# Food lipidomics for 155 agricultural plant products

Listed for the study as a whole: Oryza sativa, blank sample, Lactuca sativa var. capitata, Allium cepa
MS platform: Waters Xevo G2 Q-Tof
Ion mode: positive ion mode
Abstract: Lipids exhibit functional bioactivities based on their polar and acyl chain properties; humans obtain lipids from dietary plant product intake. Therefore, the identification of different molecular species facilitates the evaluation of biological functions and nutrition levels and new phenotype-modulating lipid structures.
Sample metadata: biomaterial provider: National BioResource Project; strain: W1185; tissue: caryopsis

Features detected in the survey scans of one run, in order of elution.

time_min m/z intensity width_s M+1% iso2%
9.58 893.831 5.7e3 16 - -
9.60 852.800 7.1e4 7 63 20
9.60 899.747 4.9e3 6 - -
9.63 919.843 2.7e4 9 61 26
9.63 883.772 1.1e4 7 - -
9.63 720.662 8.2e3 8 54 -
9.63 423.400 3.6e3 14 22 -
9.66 878.815 6.4e5 9 60 20
9.66 954.846 8.9e3 18 75 -
9.70 974.892 2.1e3 12 - -
9.73 904.830 8.6e5 12 60 19
9.73 694.648 3.1e4 8 53 17
9.73 945.858 2.8e4 12 73 27
9.73 397.385 6.5e3 8 30 -
9.73 918.845 3.8e3 14 - -
9.73 1020.917 3.5e3 10 73 -
9.73 904.624 3.0e3 10 - -
9.73 942.849 2.2e3 14 74 -
9.76 909.792 1.0e4 15 62 15
9.76 925.765 3.8e3 18 58 24
9.76 975.875 2.8e3 10 42 16
9.83 930.846 2.8e5 13 64 23
9.86 971.872 1.2e4 11 75 31
9.86 935.803 1.1e4 7 52 22
9.86 944.859 2.6e3 11 - -
9.89 951.778 4.2e3 9 66 26
9.89 409.382 2.7e3 7 27 -
9.94 892.836 3.8e3 11 - -
9.94 708.660 2.3e3 16 - -
9.96 696.665 4.7e3 6 52 14
9.98 977.799 3.0e3 8 61 24
9.98 982.885 2.7e3 6 72 90
9.99 956.865 8.7e4 7 68 26
9.99 961.823 6.3e3 8 63 26
9.99 998.892 4.4e3 5 37 -
10.01 997.892 4.9e3 6 43 33
10.01 970.878 2.1e3 6 - -
10.02 149.025 2.1e3 6 - -
10.05 918.848 7.7e3 9 - -
10.05 392.287 2.6e3 48 16 -
10.08 922.865 2.1e3 11 - -
10.09 880.832 3.8e4 7 63 21
10.09 944.867 3.6e3 9 76 -
10.09 121.123 3.1e3 139 - -
10.09 885.781 2.3e3 4 53 35
10.11 921.862 4.7e3 6 48 -
10.12 911.805 9.9e3 8 60 -
10.12 927.777 4.0e3 8 70 -
10.12 920.857 3.0e3 16 - -
10.16 906.848 3.5e5 7 62 21
10.16 947.875 1.4e4 10 72 26
10.16 982.876 1.0e4 8 63 -
10.16 1022.933 2.1e3 7 91 -
10.22 932.864 4.4e5 10 63 22
10.24 973.890 1.7e4 10 69 26
10.24 937.819 1.2e4 11 69 23
10.24 953.795 4.2e3 13 59 26
10.24 970.883 4.0e3 7 66 -
10.24 696.664 3.2e3 10 71 -
10.24 1048.946 2.6e3 12 - -
10.24 397.381 2.5e3 10 - -
10.24 1002.902 2.4e3 13 - -
10.26 1002.913 2.3e3 13 - -
10.32 392.288 1.9e3 9 16 -
10.36 958.880 9.8e4 7 70 24
10.36 963.835 6.0e3 8 68 26
10.36 999.908 5.8e3 8 82 -
10.36 979.810 2.6e3 7 71 29
10.41 920.864 5.0e3 7 61 -
10.48 1025.923 5.8e3 8 82 35
10.48 1005.819 3.2e3 9 60 -
10.49 984.895 8.8e4 7 68 23
10.51 989.855 6.5e3 7 64 19
10.52 1005.830 2.2e3 9 87 -
10.55 946.881 1.0e4 11 66 -
10.60 972.894 7.1e3 6 68 33
10.60 149.930 1.9e3 25 - -
10.62 908.864 1.5e4 6 60 24
10.63 909.864 8.3e3 9 41 9
10.63 949.896 2.4e3 9 51 -
10.65 939.834 7.9e3 7 62 24
10.65 948.897 2.2e3 5 - -
10.65 956.814 2.1e3 4 47 -
10.66 934.879 1.3e5 7 63 23
10.66 975.906 7.8e3 7 62 -
10.73 999.917 2.9e3 7 - -
10.75 963.904 9.9e3 12 - -
10.75 1001.922 8.9e3 11 83 -
10.75 998.911 2.7e3 6 - -
10.77 965.850 1.1e4 10 70 20
10.78 960.895 1.6e5 12 69 25
10.78 964.904 2.0e3 9 - -
10.78 1031.950 1.9e3 5 - -
10.80 981.825 4.4e3 10 62 -
10.82 961.781 2.0e3 10 24 -
10.86 986.910 1.0e5 7 72 26
10.86 991.867 6.3e3 7 63 -
10.86 1027.937 5.3e3 8 96 26
10.86 990.932 1.9e3 10 - -
10.91 1007.837 3.4e3 7 57 -
10.93 948.894 7.9e3 6 53 -
10.96 228.196 2.1e3 12 - -
10.97 147.932 2.1e3 92 - -
10.97 975.913 6.7e3 11 35 -
11.01 1012.924 1.5e4 7 72 33
11.05 974.908 1.0e4 11 - -
11.07 392.287 2.7e3 35 - -
11.10 251.185 2.1e3 7 - -
11.10 279.158 2.0e3 30 20 -
11.10 1000.921 4.3e3 8 60 -
11.14 936.893 1.1e4 8 66 24
11.20 962.907 1.0e5 8 69 23
11.20 1003.933 6.9e3 9 67 27
11.20 967.864 6.4e3 8 57 -
11.20 983.836 2.2e3 8 56 -
11.20 977.919 1.9e3 6 68 -
11.22 170.124 2.0e3 7 - -
11.22 969.880 2.0e3 7 - -
11.26 988.922 1.3e5 9 71 28
11.28 1009.853 3.1e3 12 72 -
11.28 1010.850 2.2e3 7 - -
11.29 993.878 8.3e3 10 80 26
11.29 1029.949 6.2e3 12 96 -
11.32 1031.967 2.1e3 9 - -
11.43 1014.937 1.8e4 8 76 27
11.49 977.929 3.1e3 7 - -
11.51 976.924 4.4e3 8 - -
11.55 149.024 2.0e3 71 - -
11.57 427.378 2.2e3 5 - -
11.57 1002.937 7.1e3 7 56 24
11.60 228.196 2.2e3 27 18 -
11.63 391.283 1.0e4 180 - -
11.63 279.159 2.2e3 19 - -
11.64 427.371 2.1e3 3 - -
11.66 147.932 2.5e3 100 - -
11.69 251.186 1.9e3 7 - -
11.72 392.287 3.4e3 21 - -
11.74 964.937 2.0e3 1 - -
11.76 992.931 2.1e3 2 - -
11.76 964.916 2.3e3 7 56 -
11.82 990.939 2.1e4 9 76 25
11.83 995.896 2.1e3 10 90 -
11.90 1017.957 1.9e4 9 - -
11.90 1019.963 2.0e3 8 25 -
11.94 1016.953 2.6e4 9 - -
11.94 1018.962 7.6e3 10 - -
11.94 1057.980 2.9e3 5 70 34
11.94 1021.914 2.4e3 9 84 27
11.99 279.160 2.4e3 18 20 -
12.01 228.195 2.4e3 22 - -
12.02 427.376 2.2e3 22 - -
12.10 279.162 2.0e3 3 - -
12.20 170.129 3.4e3 100 20 -
12.21 427.377 2.2e3 29 - -
12.23 188.959 1.9e3 24 - -
12.24 149.024 2.4e3 26 - -
12.31 279.159 2.2e3 19 - -
12.33 228.196 2.7e3 17 - -
12.35 419.315 5.2e3 90 - -
12.37 279.157 2.3e3 4 - -
12.41 392.287 3.0e3 59 - -
12.41 228.197 2.3e3 9 - -
12.43 149.024 2.5e3 20 - -
12.45 228.194 2.3e3 2 - -
12.58 121.124 2.6e3 21 16 -
12.61 1018.969 2.0e3 5 - -
12.64 228.197 2.5e3 23 - -
12.66 279.157 2.4e3 2 - -
12.79 279.160 1.9e3 9 - -
12.83 149.932 2.1e3 23 - -
12.84 234.056 2.0e3 3 - -
12.85 527.859 3.4e3 3 - -
12.88 541.875 4.0e3 3 20 -
12.88 555.892 2.8e3 3 - -
12.92 227.129 2.2e3 23 - -
13.05 169.087 2.4e3 22 - -
13.08 183.101 2.1e3 5 15 -
13.24 144.983 1.4e4 39 - -
13.24 103.956 2.0e3 22 - -
13.39 146.981 6.7e3 36 - -
13.40 227.128 3.0e3 34 - -
13.51 211.133 1.9e3 25 - -
13.76 227.126 2.3e3 3 - -
13.79 227.129 3.0e3 6 - -
13.79 211.134 2.3e3 49 - -
14.44 211.133 2.9e3 6 - -
